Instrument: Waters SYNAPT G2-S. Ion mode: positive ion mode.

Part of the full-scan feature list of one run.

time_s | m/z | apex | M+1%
353 | 936.516 | 3.3e4 | -
353 | 1100.312 | 3.2e4 | -
353 | 985.332 | 3.0e4 | -
353 | 985.278 | 2.3e4 | 26
353 | 984.594 | 2.2e4 | -
353 | 935.565 | 2.0e4 | 85
353 | 1039.129 | 1.9e4 | -
353 | 985.227 | 1.7e4 | -
353 | 891.825 | 1.6e4 | -
353 | 935.862 | 1.5e4 | -
353 | 891.871 | 1.5e4 | -
353 | 891.729 | 1.5e4 | 83
353 | 891.777 | 1.5e4 | -
353 | 1100.135 | 1.4e4 | -
353 | 984.490 | 1.4e4 | -
353 | 891.919 | 1.3e4 | -
353 | 935.462 | 1.2e4 | -
354 | 1100.544 | 6.7e4 | -
354 | 1100.664 | 6.5e4 | -
354 | 1039.460 | 5.8e4 | -
354 | 1039.572 | 5.8e4 | -
354 | 985.808 | 5.4e4 | -
354 | 1100.428 | 5.4e4 | -
354 | 1100.782 | 4.9e4 | -
354 | 1100.371 | 4.7e4 | -
354 | 1100.841 | 4.0e4 | -
354 | 984.856 | 4.0e4 | -
354 | 1039.738 | 3.9e4 | -
354 | 1169.767 | 3.7e4 | 101
354 | 984.699 | 3.1e4 | -
354 | 1169.706 | 2.8e4 | -
354 | 1039.907 | 2.7e4 | 73
354 | 1168.953 | 2.1e4 | -
354 | 935.715 | 2.0e4 | 161
354 | 935.763 | 1.7e4 | -
354 | 935.411 | 1.5e4 | 69
354 | 935.814 | 1.2e4 | -
354 | 1041.076 | 9.2e3 | -
354 | 1099.544 | 8.3e3 | -
355 | 1101.665 | 9.4e4 | -
355 | 1170.393 | 9.1e4 | -
355 | 1101.724 | 8.8e4 | -
355 | 1101.783 | 7.2e4 | -
355 | 1100.605 | 7.1e4 | -
355 | 1040.629 | 6.9e4 | -
355 | 1040.740 | 6.2e4 | -
355 | 1169.392 | 6.0e4 | -
355 | 1039.404 | 5.7e4 | -
355 | 1169.454 | 5.3e4 | 107
355 | 1169.204 | 5.3e4 | -
355 | 985.859 | 5.2e4 | -
355 | 1039.349 | 4.4e4 | 95
355 | 1101.960 | 4.3e4 | -
355 | 985.964 | 4.0e4 | -
355 | 1039.293 | 3.9e4 | -
355 | 1169.080 | 3.9e4 | -
355 | 984.909 | 3.6e4 | -
355 | 1100.900 | 3.4e4 | -
355 | 1101.018 | 2.7e4 | -
355 | 984.647 | 2.6e4 | -
355 | 1100.957 | 2.5e4 | -
355 | 935.614 | 2.2e4 | 73
355 | 985.121 | 2.2e4 | 92
355 | 935.663 | 1.9e4 | 113
355 | 936.818 | 1.5e4 | -
355 | 986.175 | 1.5e4 | -
357 | 1170.708 | 5.2e4 | -
357 | 1102.018 | 3.2e4 | -
357 | 936.566 | 3.2e4 | -
357 | 1040.852 | 2.7e4 | -
357 | 936.615 | 2.7e4 | -
357 | 936.665 | 2.0e4 | -
357 | 936.715 | 2.0e4 | -
357 | 936.764 | 1.7e4 | -
357 | 935.513 | 1.6e4 | -
357 | 1102.256 | 1.1e4 | -
357 | 986.224 | 1.0e4 | -
357 | 1102.310 | 9.7e3 | -
357 | 936.867 | 8.8e3 | -
360 | 1101.611 | 2.7e5 | -
360 | 1170.456 | 1.2e5 | -
360 | 1101.842 | 9.0e4 | -
360 | 1169.329 | 8.2e4 | -
360 | 985.913 | 8.0e4 | -
360 | 1100.489 | 7.6e4 | -
360 | 1169.518 | 6.8e4 | -
360 | 1102.078 | 6.6e4 | -
360 | 1037.125 | 6.3e4 | -
360 | 1100.252 | 5.8e4 | -
360 | 984.749 | 5.8e4 | -
360 | 1039.959 | 5.8e4 | -
360 | 1039.786 | 5.4e4 | -
360 | 1039.231 | 5.2e4 | -
360 | 1039.844 | 4.8e4 | -
360 | 982.021 | 4.4e4 | -
360 | 1098.962 | 2.3e4 | -
360 | 1176.702 | 1.8e4 | -
360 | 1099.298 | 1.4e4 | -
361 | 1170.276 | 2.0e5 | -
361 | 1040.518 | 1.4e5 | -
361 | 1170.582 | 9.0e4 | -
361 | 1166.277 | 6.5e4 | -
361 | 1040.684 | 6.1e4 | -
361 | 1112.500 | 5.6e4 | -
361 | 1169.649 | 5.1e4 | -
361 | 1169.580 | 4.8e4 | -
361 | 1050.356 | 3.4e4 | -
361 | 1181.580 | 3.3e4 | -
361 | 1170.892 | 3.2e4 | -
361 | 1110.846 | 2.9e4 | -
361 | 1170.960 | 2.8e4 | -
361 | 1111.017 | 2.7e4 | -
361 | 1168.263 | 2.5e4 | 90
361 | 1041.016 | 2.5e4 | -
361 | 1166.966 | 2.5e4 | -
361 | 1050.901 | 2.2e4 | -
361 | 985.170 | 2.1e4 | -
361 | 1050.689 | 1.8e4 | -
361 | 1050.469 | 1.8e4 | -
361 | 1176.641 | 1.8e4 | -
361 | 1181.273 | 1.8e4 | -
361 | 1098.365 | 1.6e4 | -
362 | 1181.964 | 9.1e4 | -
362 | 1112.315 | 7.7e4 | -
362 | 1181.763 | 7.6e4 | -
362 | 1112.078 | 3.8e4 | -
362 | 1182.339 | 3.4e4 | -
362 | 1036.574 | 3.4e4 | -
362 | 1112.258 | 3.2e4 | -
362 | 1112.669 | 3.0e4 | -
362 | 1178.152 | 3.0e4 | -
362 | 1168.892 | 2.3e4 | -
362 | 1166.348 | 2.1e4 | -
362 | 1181.396 | 1.9e4 | -
362 | 1107.839 | 1.5e4 | -
363 | 1050.636 | 5.5e4 | -
363 | 1181.518 | 4.9e4 | 181
363 | 1182.200 | 2.8e4 | -
363 | 1111.958 | 2.6e4 | -
363 | 1107.128 | 2.0e4 | -
364 | 1181.896 | 1.0e5 | -
364 | 1112.438 | 6.6e4 | -
364 | 1100.369 | 4.9e4 | -
366 | 1097.544 | 1.6e4 | -
367 | 1101.839 | 3.5e4 | -
367 | 1097.663 | 2.6e4 | -
368 | 1050.412 | 4.0e4 | -
368 | 1040.409 | 3.9e4 | -
368 | 1050.516 | 3.8e4 | -
368 | 985.016 | 3.4e4 | -
368 | 1100.544 | 3.3e4 | 101
368 | 1040.627 | 3.1e4 | -
368 | 1050.352 | 2.5e4 | -
368 | 1040.172 | 2.2e4 | -
368 | 985.643 | 1.5e4 | -
369 | 1182.144 | 2.3e4 | -
369 | 1166.329 | 2.0e4 | -
369 | 1039.457 | 2.0e4 | -
369 | 1050.576 | 1.8e4 | -
369 | 985.958 | 1.1e4 | -
369 | 982.384 | 1.0e4 | -
369 | 1040.012 | 9.7e3 | -
369 | 1166.078 | 8.7e3 | -
370 | 1181.718 | 4.1e4 | -
370 | 1181.643 | 3.2e4 | -
370 | 1181.333 | 8.6e3 | -
371 | 1040.349 | 3.4e4 | -
371 | 1040.574 | 1.8e4 | -
371 | 1050.797 | 1.6e4 | -
371 | 1186.833 | 1.4e4 | -
371 | 984.951 | 1.1e4 | -
373 | 1036.798 | 3.2e4 | -
373 | 982.279 | 3.0e4 | -
373 | 1100.544 | 2.5e4 | -
373 | 1112.486 | 2.4e4 | -
373 | 1039.397 | 2.3e4 | -
373 | 1097.727 | 2.0e4 | -
373 | 984.909 | 1.3e4 | -
373 | 1169.506 | 1.2e4 | -
373 | 1100.429 | 1.0e4 | -
374 | 1181.472 | 3.1e4 | -
374 | 1169.765 | 1.6e4 | -
375 | 1112.432 | 1.5e4 | -
376 | 1170.566 | 3.7e4 | -
376 | 218.154 | 3.7e4 | -
376 | 1040.485 | 2.9e4 | -
376 | 1039.626 | 2.0e4 | -
376 | 1036.572 | 1.9e4 | -
376 | 984.648 | 1.5e4 | -
376 | 1100.959 | 1.5e4 | -
376 | 1166.575 | 1.3e4 | -
376 | 1101.305 | 1.2e4 | -
376 | 1166.263 | 8.8e3 | -
378 | 1036.960 | 8.9e3 | -
379 | 985.904 | 9.0e3 | -
380 | 1040.629 | 2.4e4 | -
380 | 936.404 | 1.4e4 | -
380 | 985.326 | 8.7e3 | -
381 | 985.695 | 2.6e4 | -
381 | 1039.345 | 1.4e4 | -
381 | 1112.372 | 1.2e4 | -
381 | 1043.383 | 1.1e4 | -
381 | 1097.844 | 8.4e3 | -
383 | 1170.260 | 1.8e4 | -
383 | 1181.639 | 1.6e4 | -
383 | 1170.568 | 1.3e4 | -
384 | 1101.476 | 2.0e4 | -
384 | 1101.598 | 1.9e4 | -
384 | 1112.135 | 1.5e4 | -
384 | 1097.604 | 1.3e4 | -
384 | 1112.492 | 1.0e4 | -
385 | 1169.075 | 1.0e4 | 274
385 | 1165.946 | 9.8e3 | -
385 | 1168.948 | 9.0e3 | 136
387 | 1170.146 | 3.3e4 | -
387 | 1112.205 | 2.8e4 | -
387 | 1166.142 | 1.8e4 | -
387 | 1181.905 | 1.8e4 | -
387 | 1169.579 | 1.1e4 | 170
387 | 1170.314 | 1.0e4 | -
387 | 1166.203 | 9.9e3 | -
387 | 1170.769 | 9.8e3 | -
387 | 1112.373 | 9.3e3 | -
387 | 1169.693 | 8.9e3 | 127
387 | 1181.714 | 8.4e3 | -
389 | 985.792 | 1.2e4 | -
389 | 985.390 | 9.2e3 | -
390 | 1097.648 | 4.1e4 | -
390 | 1100.490 | 1.2e4 | -
390 | 1100.372 | 1.1e4 | -
390 | 1100.544 | 9.9e3 | -
390 | 1040.683 | 9.8e3 | -
390 | 1101.424 | 9.2e3 | -
390 | 1100.732 | 8.4e3 | 47
394 | 1050.471 | 1.5e4 | -
397 | 1039.235 | 1.6e4 | -
397 | 1036.513 | 1.5e4 | -
397 | 1036.960 | 9.1e3 | -
397 | 1037.018 | 8.6e3 | -
398 | 1036.792 | 2.0e4 | -
398 | 1040.347 | 1.0e4 | -
399 | 1112.193 | 1.6e4 | -
400 | 1039.460 | 9.6e3 | 157
401 | 1040.177 | 1.7e4 | -
401 | 1040.404 | 1.3e4 | -
401 | 1101.649 | 1.3e4 | -
401 | 1100.583 | 1.2e4 | -
401 | 1039.567 | 9.0e3 | -
401 | 1097.592 | 8.8e3 | -
401 | 1097.671 | 8.7e3 | -
403 | 1170.201 | 1.3e4 | -
403 | 1181.684 | 1.2e4 | -
403 | 1181.957 | 9.3e3 | -
423 | 346.168 | 1.5e4 | 18
432 | 376.259 | 8.6e3 | -
436 | 230.248 | 1.3e4 | -
445 | 453.167 | 1.1e4 | -
454 | 337.105 | 2.3e4 | -
459 | 354.285 | 1.5e4 | 19
465 | 304.300 | 3.2e4 | 22
466 | 258.279 | 1.5e4 | 17
477 | 520.339 | 2.5e5 | 25
477 | 542.320 | 1.9e4 | -
483 | 332.331 | 1.3e5 | 20
487 | 365.136 | 1.5e4 | 22
490 | 332.331 | 5.9e5 | 21
490 | 421.232 | 3.3e4 | 18
490 | 399.250 | 3.0e4 | 19
490 | 437.206 | 1.3e4 | 20
491 | 402.357 | 3.0e4 | 22
491 | 489.209 | 1.3e4 | 27
491 | 505.183 | 1.0e4 | -
492 | 496.339 | 1.2e5 | 25
492 | 335.126 | 1.6e4 | -
492 | 600.431 | 1.2e4 | 30
492 | 644.457 | 1.0e4 | 36
493 | 517.334 | 1.3e4 | 26
493 | 556.405 | 9.8e3 | 31
493 | 495.352 | 8.4e3 | -
495 | 284.331 | 6.0e4 | 17
499 | 522.355 | 3.5e4 | 27
500 | 326.378 | 3.1e4 | 24
502 | 482.360 | 2.5e4 | -
506 | 360.363 | 2.6e4 | 25
513 | 360.363 | 9.3e4 | 24
514 | 566.381 | 8.7e3 | 26
515 | 430.389 | 1.8e4 | 27
525 | 556.440 | 1.2e4 | 30
526 | 524.370 | 1.8e4 | -
526 | 468.389 | 1.4e4 | 26
526 | 512.415 | 1.4e4 | 28
527 | 363.310 | 1.6e4 | 20
527 | 407.336 | 1.1e4 | 25
531 | 269.099 | 1.3e4 | -
534 | 388.394 | 8.4e3 | 38
543 | 377.326 | 1.0e4 | 26
543 | 421.352 | 9.0e3 | 24
548 | 792.590 | 1.1e4 | 43
558 | 682.509 | 1.1e4 | 38
558 | 726.535 | 9.3e3 | 43
560 | 391.341 | 1.0e4 | -
560 | 638.483 | 8.5e3 | 35
597 | 429.240 | 3.5e4 | 23
597 | 413.266 | 3.1e4 | 23
599 | 393.297 | 2.1e4 | -
599 | 409.271 | 9.7e3 | -
622 | 441.297 | 1.1e4 | -
622 | 457.271 | 1.1e4 | -
622 | 615.453 | 8.7e3 | 62
623 | 593.441 | 9.2e3 | 60
640 | 826.625 | 1.1e4 | 47
641 | 509.323 | 5.4e4 | 24
641 | 493.349 | 2.3e4 | 26
641 | 327.253 | 1.4e4 | 16
641 | 488.394 | 9.3e3 | 30
644 | 782.599 | 1.1e4 | 49
648 | 738.572 | 9.9e3 | 41
658 | 550.628 | 6.7e4 | 37
680 | 663.453 | 1.8e4 | 44
680 | 685.435 | 1.3e4 | 42
680 | 701.408 | 1.2e4 | 44
696 | 537.354 | 8.6e4 | 27
696 | 521.380 | 3.6e4 | 29
696 | 516.425 | 2.3e4 | 31
696 | 355.284 | 1.6e4 | 23
697 | 1019.775 | 8.7e3 | 65
772 | 522.596 | 1.3e4 | 39
776 | 818.605 | 1.1e4 | 48
777 | 565.386 | 5.8e4 | 32
777 | 549.412 | 2.3e4 | 36
777 | 544.456 | 1.8e4 | 33
777 | 355.284 | 9.2e3 | -
779 | 792.589 | 5.4e4 | 47
786 | 214.918 | 3.0e4 | -
786 | 139.988 | 9.7e3 | -
787 | 230.890 | 9.2e3 | -
790 | 1036.794 | 1.1e4 | -
790 | 1036.850 | 1.1e4 | -
790 | 1101.546 | 9.8e3 | -
790 | 1166.453 | 9.1e3 | -
790 | 1040.238 | 9.0e3 | -
790 | 985.647 | 8.8e3 | -
790 | 1169.326 | 8.7e3 | -
790 | 1036.626 | 8.7e3 | -
790 | 1101.369 | 8.7e3 | -
790 | 1097.605 | 8.4e3 | -
792 | 1101.427 | 3.5e4 | -
792 | 1169.461 | 3.5e4 | -
792 | 1166.397 | 3.4e4 | -
792 | 1166.136 | 3.3e4 | -
792 | 1101.490 | 3.0e4 | -
792 | 1166.198 | 3.0e4 | -
792 | 1097.833 | 2.6e4 | -
792 | 1097.722 | 2.6e4 | -
792 | 1097.659 | 2.3e4 | -
792 | 1170.085 | 2.2e4 | -
792 | 1099.730 | 2.1e4 | 27
792 | 1169.958 | 1.9e4 | -
792 | 1181.766 | 1.9e4 | -
792 | 1100.959 | 1.9e4 | 215
792 | 1097.546 | 1.7e4 | -
792 | 1181.517 | 1.7e4 | 89
792 | 1112.429 | 1.5e4 | -
792 | 1101.784 | 1.4e4 | -
792 | 1098.088 | 1.2e4 | -
792 | 1169.389 | 1.2e4 | -
792 | 1097.481 | 1.2e4 | -
792 | 1100.483 | 1.1e4 | -
792 | 1102.020 | 8.3e3 | -
793 | 1040.519 | 4.5e4 | -
793 | 1170.387 | 3.6e4 | -
793 | 1166.268 | 2.4e4 | -
793 | 1166.329 | 1.6e4 | -
793 | 1170.134 | 1.4e4 | -
793 | 1170.324 | 1.3e4 | -
793 | 1169.271 | 1.1e4 | -
793 | 1040.864 | 1.0e4 | -
794 | 1100.545 | 1.9e4 | -
794 | 1097.900 | 1.6e4 | -
